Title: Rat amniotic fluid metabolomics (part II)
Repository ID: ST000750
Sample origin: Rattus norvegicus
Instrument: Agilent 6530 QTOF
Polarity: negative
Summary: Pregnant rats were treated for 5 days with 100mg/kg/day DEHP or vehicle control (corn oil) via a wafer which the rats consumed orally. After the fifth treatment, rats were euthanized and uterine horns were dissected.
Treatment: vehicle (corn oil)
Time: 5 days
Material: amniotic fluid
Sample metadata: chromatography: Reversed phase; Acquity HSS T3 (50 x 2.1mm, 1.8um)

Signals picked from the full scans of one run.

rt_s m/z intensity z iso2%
43 586.732 1.1e3 - -
43 420.998 1.0e3 - -
43 568.919 1.0e3 - -
43 409.054 9.6e2 - -
43 474.029 1.0e3 - -
44 282.008 4.4e3 - -
44 160.025 1.6e3 - -
44 397.922 1.1e3 - -
44 153.868 1.1e3 - -
44 194.987 1.7e3 - -
44 212.868 1.7e3 - -
44 354.931 1.4e3 - -
44 151.004 1.1e3 - -
45 184.020 3.5e3 - -
45 207.836 1.9e3 - -
45 205.839 1.8e3 - -
45 294.814 1.3e3 - -
45 255.822 1.2e3 - -
45 59.014 1.0e3 - -
45 218.870 1.0e3 - -
45 352.771 9.8e2 - -
45 206.001 4.6e3 - -
45 225.061 4.6e3 - -
45 209.066 3.6e3 - -
45 234.857 1.9e3 - -
45 102.956 1.6e3 - -
45 164.834 1.5e3 - -
45 257.817 1.3e3 - -
45 197.023 1.1e3 - -
45 276.898 1.1e3 - -
45 176.899 1.1e3 - -
46 226.994 3.8e3 - -
46 88.983 1.7e3 - -
46 57.976 1.2e3 - -
46 223.974 2.5e3 - -
46 283.064 2.0e3 - -
46 236.857 1.6e3 - -
46 160.961 1.4e3 - -
46 225.972 1.3e3 - -
47 115.005 4.0e3 - -
47 206.941 3.5e3 - -
47 103.004 3.1e3 - -
47 159.029 1.1e3 - -
47 177.034 1.0e3 - -
47 316.955 3.5e3 - -
47 303.033 3.4e3 1 -
47 252.981 2.6e3 - -
47 266.931 2.3e3 - -
47 134.044 2.3e3 - -
47 247.087 2.0e3 - -
47 253.092 1.8e3 - -
47 122.024 1.8e3 - -
47 245.035 1.7e3 - -
47 143.032 1.6e3 - -
47 373.007 1.6e3 - -
47 376.912 1.3e3 - -
47 428.970 1.2e3 - -
48 260.994 4.8e3 - -
48 267.071 4.4e3 - -
48 350.108 3.4e3 - -
48 320.986 3.3e3 - -
48 326.990 3.0e3 - -
48 392.112 2.1e3 - -
48 247.043 2.0e3 - -
48 363.104 2.0e3 - -
48 288.918 1.8e3 - -
48 438.997 1.5e3 - -
48 231.049 1.5e3 - -
48 162.963 1.3e3 - -
48 293.053 1.3e3 - -
48 329.105 1.2e3 - -
48 483.023 9.6e2 - -
48 142.995 9.5e2 - -
48 269.025 4.6e3 - -
48 371.010 3.9e3 - -
48 425.063 1.7e3 - -
48 310.112 1.5e3 - -
48 251.075 1.3e3 - -
49 254.982 4.5e3 - -
49 231.966 3.0e3 - -
49 242.060 1.3e3 - -
49 334.097 1.1e3 - -
49 349.123 2.4e3 - -
49 196.030 2.3e3 - -
49 410.022 2.2e3 - -
49 355.967 1.6e3 - -
49 306.940 1.5e3 - -
49 420.050 1.5e3 - -
49 381.987 1.3e3 - -
49 221.071 1.3e3 - -
49 364.020 1.1e3 - -
49 204.082 1.1e3 - -
49 506.987 9.4e2 - -
50 305.941 3.3e3 - -
50 355.962 1.7e3 - -
50 306.035 1.6e3 - -
50 371.117 1.5e3 - -
50 456.961 1.4e3 - -
50 478.960 1.2e3 - -
50 291.990 1.1e3 - -
